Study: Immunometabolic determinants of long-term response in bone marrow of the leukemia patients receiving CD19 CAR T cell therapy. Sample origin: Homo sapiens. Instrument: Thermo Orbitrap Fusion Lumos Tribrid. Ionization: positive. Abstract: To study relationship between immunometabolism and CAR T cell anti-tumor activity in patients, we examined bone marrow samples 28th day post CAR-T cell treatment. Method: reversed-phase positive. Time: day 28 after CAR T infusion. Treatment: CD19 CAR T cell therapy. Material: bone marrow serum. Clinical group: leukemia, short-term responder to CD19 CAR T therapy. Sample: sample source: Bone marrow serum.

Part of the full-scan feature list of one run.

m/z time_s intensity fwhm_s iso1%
1241.2034 473 2.9e7 3 -
1259.7837 473 2.9e7 3 -
979.4991 473 2.5e7 3 212
965.8279 473 2.5e7 3 -
1086.6805 473 2.5e7 3 -
1101.6849 473 1.9e7 3 -
1241.6333 473 1.5e7 3 -
1085.6783 473 1.2e7 3 -
980.3906 473 1.0e7 3 -
965.1594 473 8.7e6 3 77
1469.2449 473 8.0e6 2 -
1240.6304 473 7.4e6 2 -
1107.1868 473 7.0e6 3 -
1258.9255 473 7.0e6 3 -
1073.9253 473 6.1e6 3 -
1086.3047 474 6.1e7 3 -
1241.3471 474 2.7e7 3 -
1085.8029 474 2.5e7 3 45
965.3822 474 2.5e7 3 120
1241.0610 474 2.5e7 3 -
1240.9179 474 2.1e7 3 45
1241.4904 474 2.0e7 3 -
965.2711 474 1.7e7 3 183
1259.0688 474 1.6e7 3 79
1240.7738 474 1.1e7 4 -
1073.2978 474 1.0e7 3 80
1109.5631 474 9.7e6 4 -
1073.5488 474 7.9e6 3 -
178.2908 474 7.7e6 4 -
881.9507 474 7.1e6 3 -
1106.4343 474 6.1e6 2 -
1073.4233 475 1.1e7 3 -
1073.6735 475 8.6e6 2 -
1087.3093 484 2.5e7 2 -
1023.1726 484 1.9e7 4 33
1159.5290 484 1.7e7 2 -
1087.1229 484 1.6e7 4 -
1242.4962 484 1.3e7 5 -
1023.5868 484 1.2e7 2 -
1242.2815 484 9.8e6 3 -
1023.1135 484 9.5e6 3 -
1159.3291 484 9.2e6 4 -
1449.4101 484 6.3e6 5 -
1079.1811 484 2.8e7 3 11
1079.1193 484 2.5e7 3 -
1015.7006 484 2.3e7 3 -
1150.9261 484 2.3e7 3 -
1078.9931 484 2.3e7 2 -
1015.7596 484 2.2e7 3 15
1023.2927 484 2.0e7 3 24
1150.9927 484 2.0e7 4 19
1087.0592 484 2.0e7 2 -
1023.2326 484 1.9e7 2 -
1150.8586 484 1.9e7 4 146
1233.1347 484 1.9e7 3 -
1151.0592 484 1.9e7 5 25
1015.9370 484 1.8e7 2 -
1079.4323 484 1.8e7 2 -
1151.2606 484 1.8e7 3 -
1159.4627 484 1.7e7 3 106
1087.3731 484 1.7e7 3 24
1233.2789 484 1.7e7 3 -
1087.2471 484 1.5e7 3 -
1233.2063 484 1.5e7 5 -
1023.3504 484 1.5e7 3 -
1023.4107 484 1.5e7 3 35
1242.3522 484 1.5e7 3 -
1015.9958 484 1.5e7 3 -
1233.0625 484 1.5e7 3 -
1159.8652 484 1.5e7 2 -
1151.3279 484 1.4e7 4 25
1015.6418 484 1.4e7 3 -
1327.9138 484 1.3e7 2 -
959.2175 484 1.3e7 4 -
966.4983 484 1.3e7 3 -
959.3282 484 1.3e7 3 -
959.3846 484 1.2e7 2 -
1242.2105 484 1.2e7 4 -
959.2732 484 1.2e7 5 -
966.5547 484 1.1e7 3 -
1232.9908 484 1.1e7 4 112
1327.8325 484 1.1e7 2 -
1086.9331 484 1.1e7 3 150
959.4398 484 1.0e7 4 -
1008.2865 484 9.9e6 4 -
1242.4264 484 9.8e6 5 -
1150.7916 484 9.7e6 3 226
1449.1590 484 9.0e6 2 -
1328.0668 484 8.8e6 4 -
1337.9968 484 8.7e6 3 -
908.8386 484 8.7e6 3 -
1023.5271 484 8.6e6 4 -
1449.3261 484 8.5e6 3 -
1071.3044 484 8.3e6 3 -
1015.5221 484 7.7e6 5 -
959.5512 484 7.7e6 4 -
1022.9956 484 7.4e6 3 -
966.3864 484 7.4e6 3 -
908.9963 484 6.8e6 4 -
1087.5600 484 6.7e6 3 -
1079.6202 484 6.7e6 3 -
966.3284 484 6.1e6 2 127
1449.4947 484 6.1e6 5 -
1234.6371 484 6.0e6 5 -
1079.3062 485 2.2e7 3 -
1079.0558 485 2.0e7 4 -
1015.8190 485 1.8e7 4 28
1079.2453 485 1.7e7 3 -
1087.1852 485 1.7e7 5 -
1015.5821 485 1.6e7 3 -
1159.3941 485 1.2e7 3 174
1328.1431 485 1.2e7 3 -
1078.8673 485 1.1e7 3 157
1232.9188 485 1.1e7 3 142
1008.2257 485 1.0e7 2 -
1142.6570 485 1.0e7 2 -
1086.9963 485 9.9e6 3 93
1142.4542 485 9.8e6 3 -
1142.7896 485 9.1e6 4 -
1071.2410 485 8.8e6 3 -
959.6072 485 8.2e6 5 -
1242.7123 485 7.7e6 4 -
1233.5637 485 7.5e6 4 -
1071.1783 485 7.4e6 4 -
1242.1373 485 7.0e6 5 -
1337.8411 485 6.8e6 4 -
1071.0531 485 6.4e6 3 -
1223.8453 485 6.4e6 4 -
959.1619 485 6.2e6 5 120
1072.8672 485 6.0e6 3 -
1233.3490 485 2.0e7 3 -
1015.8778 485 1.8e7 4 -
1159.6636 485 1.7e7 3 -
1151.3926 485 1.3e7 3 -
1023.4686 485 1.2e7 5 -
1008.1674 485 1.1e7 3 -
1224.0589 485 8.4e6 5 -
1071.3676 485 7.8e6 3 -
1223.9154 485 7.7e6 3 -
1232.8457 485 7.4e6 3 -
1071.1143 485 7.2e6 4 -
1438.5716 485 7.0e6 4 -
1449.0756 485 6.3e6 4 -
1226.2041 485 6.1e6 3 -
178.2883 486 1.3e7 4 -
1079.4946 486 9.6e6 4 -
1223.9890 486 6.5e6 4 -
1438.7399 486 6.5e6 6 -
316.2484 487 9.2e6 2 -
226.1804 492 7.1e6 2 -
315.1342 495 1.2e7 4 17
274.2741 499 1.5e7 2 -
414.3004 500 1.4e7 3 26
181.0860 502 4.4e7 2 10
223.0967 502 2.8e7 2 13
616.1766 504 3.9e7 2 40
315.1342 505 1.2e7 3 19
522.3553 508 1.3e7 69 31
583.2551 511 6.5e7 2 35
583.7567 511 1.7e7 2 -
228.1960 520 1.1e7 5 15
512.3345 520 6.9e6 4 28
496.3398 520 1.5e7 67 27
633.2554 521 2.7e7 3 38
158.1540 525 8.7e6 3 9
414.3004 531 2.2e7 2 26
432.3108 531 9.0e6 2 29
450.3214 531 6.7e6 2 31
414.3004 537 2.3e7 2 27
450.3214 537 1.6e7 2 31
432.3109 537 9.7e6 2 27
286.1439 540 4.1e7 2 18
376.2594 541 1.0e8 3 23
393.2860 541 2.6e7 3 22
209.1172 541 1.1e7 3 11
421.3174 541 1.1e7 3 24
251.1278 541 8.6e6 2 14
398.2413 541 7.4e6 3 23
463.2327 543 5.4e7 3 27
526.2645 543 2.8e7 2 27
531.2198 543 8.2e6 3 27
327.0082 544 6.1e6 3 8
424.3423 549 3.3e7 2 27
415.2117 555 5.1e7 2 26
460.2694 555 1.7e7 2 30
432.2381 555 1.4e7 2 23
437.1935 555 1.2e7 2 31
400.3422 559 1.6e7 2 22
112.0179 559 6.2e6 10 -
377.1665 561 6.4e6 3 27
426.3580 563 3.1e7 3 28
112.0179 565 7.2e6 7 -
112.0178 568 6.6e6 2 -
357.2788 569 1.4e7 3 26
112.0185 571 6.8e6 2 -
551.3954 571 6.1e6 7 56
500.2774 572 1.2e7 3 27
476.2773 572 9.5e6 3 28
529.3820 573 7.2e6 7 50
762.5569 574 6.6e6 7 40
507.3688 576 6.6e6 8 51
312.3627 577 2.1e7 3 23
112.0179 577 9.1e6 7 -
428.3734 577 6.2e6 3 25
602.4293 579 7.2e6 7 54
580.4162 581 7.4e6 8 55
558.4029 582 7.8e6 7 52
542.3242 583 4.8e7 3 32
112.0179 583 1.1e7 7 -
653.4634 585 6.2e6 7 66
536.3900 585 7.9e6 7 52
820.5989 585 6.2e6 7 44
518.3241 586 2.6e7 6 27
631.4501 586 6.4e6 7 72
478.2929 587 1.3e7 3 23
514.3767 587 6.7e6 7 53
526.2927 588 6.2e7 2 29
468.3084 588 3.9e7 4 24
112.0179 589 1.2e7 6 -
609.4369 590 6.7e6 7 68
587.4241 591 6.7e6 8 71
502.2929 591 7.2e7 2 27
111.5203 592 1.1e7 2 -
116.9619 592 6.0e6 6 -
478.2928 594 1.8e8 3 27
337.2738 594 8.3e6 3 23
268.1092 594 7.8e6 3 41
267.6099 594 7.1e6 3 -
565.4108 595 6.7e6 7 68
543.3978 597 7.0e6 7 55
528.3085 598 6.1e6 3 31
494.3242 600 2.2e7 6 30
616.4448 601 6.4e6 7 58
116.9619 603 6.7e6 12 -
568.3397 603 5.2e7 3 33
291.2532 604 9.1e7 2 17
335.2793 604 6.5e7 2 19
352.3058 604 4.7e7 2 20
308.2798 604 4.4e7 3 17
313.2352 604 3.4e7 3 18
336.3109 604 2.0e7 3 17
357.2612 604 2.0e7 3 21
380.3370 604 1.6e7 2 22
100.5111 605 1.4e7 2 -
100.5099 606 1.6e7 7 -
504.3088 607 6.9e6 3 31
544.3397 609 1.5e8 4 31
301.1331 609 7.5e6 4 52
300.6336 610 7.6e6 4 -
141.9833 610 9.9e6 47 -
124.0869 611 8.0e6 2 -
305.2689 612 1.3e7 4 22
322.2953 612 9.3e6 5 18
454.2929 612 2.5e7 3 24
112.0179 612 1.7e7 25 -
100.5099 614 1.6e7 6 -
157.9885 616 7.8e6 46 -
111.0202 616 4.5e7 107 -
112.0179 616 1.8e7 5 -
100.5099 617 1.7e7 5 -
1039.6730 617 4.4e7 3 58
289.1331 617 3.9e7 6 37
288.6337 617 3.2e7 6 -
808.4668 617 1.7e7 3 88
305.2690 617 1.5e7 3 19
807.9669 617 7.8e6 3 -
178.2880 617 7.0e6 5 -
520.3402 618 1.1e9 5 29
542.3221 618 4.1e7 5 30
548.8001 618 4.0e7 4 59
548.3001 618 2.3e7 5 -
782.5690 618 2.1e7 77 50
577.2585 618 1.6e7 5 37
806.5689 618 1.4e7 52 49
760.5847 618 1.3e7 74 48
1068.1325 618 1.2e7 3 126
701.5592 618 7.8e6 69 49
576.2597 618 6.6e6 7 77
482.3243 618 1.3e7 5 28
157.9885 619 7.6e6 52 6
112.0180 621 1.5e7 3 -
480.3085 621 4.7e7 3 26
575.2558 622 9.6e6 3 -
570.3555 622 9.2e6 5 36
116.9619 625 7.0e6 7 -
112.0179 626 1.8e7 9 -
525.3743 628 2.2e7 19 -
112.0187 628 1.5e7 2 -
100.5100 629 1.7e7 5 -
524.3709 630 7.9e7 19 -
100.5111 630 1.5e7 2 -
221.1168 633 7.4e6 3 -
112.0179 634 1.4e7 3 -
111.5197 635 1.9e7 3 -
100.0111 636 5.8e7 82 2
111.5191 636 2.4e7 21 -
112.0179 636 1.8e7 3 -
116.9619 636 7.4e6 11 -
100.5112 637 1.5e7 2 -
112.0187 638 1.5e7 2 -
335.1517 642 1.3e7 3 -
336.1498 642 9.7e6 2 -
269.0995 642 5.9e7 3 19
112.0179 642 1.4e7 3 -
494.5660 647 2.3e7 2 36
546.3555 647 2.0e7 14 32
637.3054 650 1.7e7 3 29
144.9821 654 6.5e6 44 -
112.0179 656 1.6e7 10 -
235.1324 660 1.3e7 3 -
359.7436 660 1.2e7 2 -
235.6316 660 1.1e7 3 46
269.2264 660 1.1e7 3 28
190.9988 660 9.5e6 3 -
359.2442 660 6.9e6 2 -
112.0179 661 1.5e7 6 -
185.9835 662 2.0e7 45 5
337.1672 662 1.9e7 3 -
140.9857 662 1.6e7 77 -
144.9568 662 9.7e6 46 -
339.1626 662 7.9e6 3 22
265.1628 662 6.1e6 21 -
256.2635 663 1.3e7 3 14
522.5972 664 1.3e8 2 38
532.2515 665 4.6e7 3 35
359.7436 666 7.9e7 3 51
524.8824 666 4.0e7 3 75
359.2443 666 3.6e7 3 -
353.2663 666 2.5e7 3 16
496.3398 666 1.4e7 20 26
190.9988 666 1.3e7 5 -
313.2740 666 1.2e7 3 26
175.9547 666 7.7e6 3 -
331.2844 666 7.7e6 3 20
690.0212 666 7.5e6 3 96
235.1324 666 2.0e7 5 -
235.6317 666 1.6e7 5 42
140.9857 668 1.3e7 10 -
144.9821 668 8.3e6 15 -
100.5099 669 1.5e7 6 -
124.0868 669 6.3e6 3 -
111.5191 670 1.9e7 23 8
112.0179 670 1.6e7 10 -
139.9879 671 3.0e7 113 5
554.1759 671 1.4e7 3 48
371.1012 671 1.1e7 3 29
385.7595 671 1.2e7 3 55
385.2598 671 6.6e6 3 -
124.0869 672 6.4e6 3 -
532.2518 673 9.8e7 3 37
536.6130 673 7.9e6 3 36
124.0869 674 2.4e7 2 7
521.4201 674 1.4e7 3 36
561.4127 674 8.2e6 3 36
469.3889 675 1.3e7 4 24
563.4281 676 1.3e7 2 40
184.9857 676 1.3e7 78 -
112.0179 677 1.4e7 17 -
140.9857 677 9.6e6 11 -
491.3709 681 7.1e6 2 31
469.3888 681 6.7e6 3 27
123.0804 681 6.0e6 33 -
563.4282 682 2.8e7 3 31
100.5099 682 1.0e7 9 -
111.5203 685 9.7e6 2 -
178.2891 685 6.0e6 2 -
550.6285 685 6.0e8 3 42
455.3343 686 6.5e6 3 27
563.4280 686 1.6e7 3 39
615.4595 686 9.9e6 7 35
100.5099 692 7.0e6 8 -
585.2705 695 8.9e7 5 34
299.1393 695 5.2e7 4 19
583.2554 695 2.3e7 3 -
581.2399 695 1.1e7 4 49
283.1078 695 7.7e6 4 -
1169.5323 695 6.2e6 4 66
584.2626 696 3.0e7 9 -
139.9878 696 1.4e7 3 -
563.4283 697 8.8e6 3 35
381.2977 699 2.1e7 2 23
566.9295 699 9.1e6 3 74
341.3051 699 9.0e6 3 24
359.3157 699 6.0e6 2 28
387.7752 699 1.3e7 4 54
387.2757 699 7.2e6 4 -
568.4279 700 7.9e6 3 48
628.1948 701 1.8e7 3 60
139.9879 701 2.0e7 17 -
144.9822 701 1.5e7 63 -
122.0964 701 7.0e6 3 -
146.9803 701 6.5e6 63 -
617.4750 706 1.3e7 12 43
577.4825 706 6.4e6 11 39
124.0869 713 4.9e7 2 6
578.6597 717 1.1e7 4 49
124.0869 719 3.6e7 2 6
111.0202 719 8.7e6 7 -
504.3600 720 6.3e6 3 38
122.0964 723 7.4e6 22 -
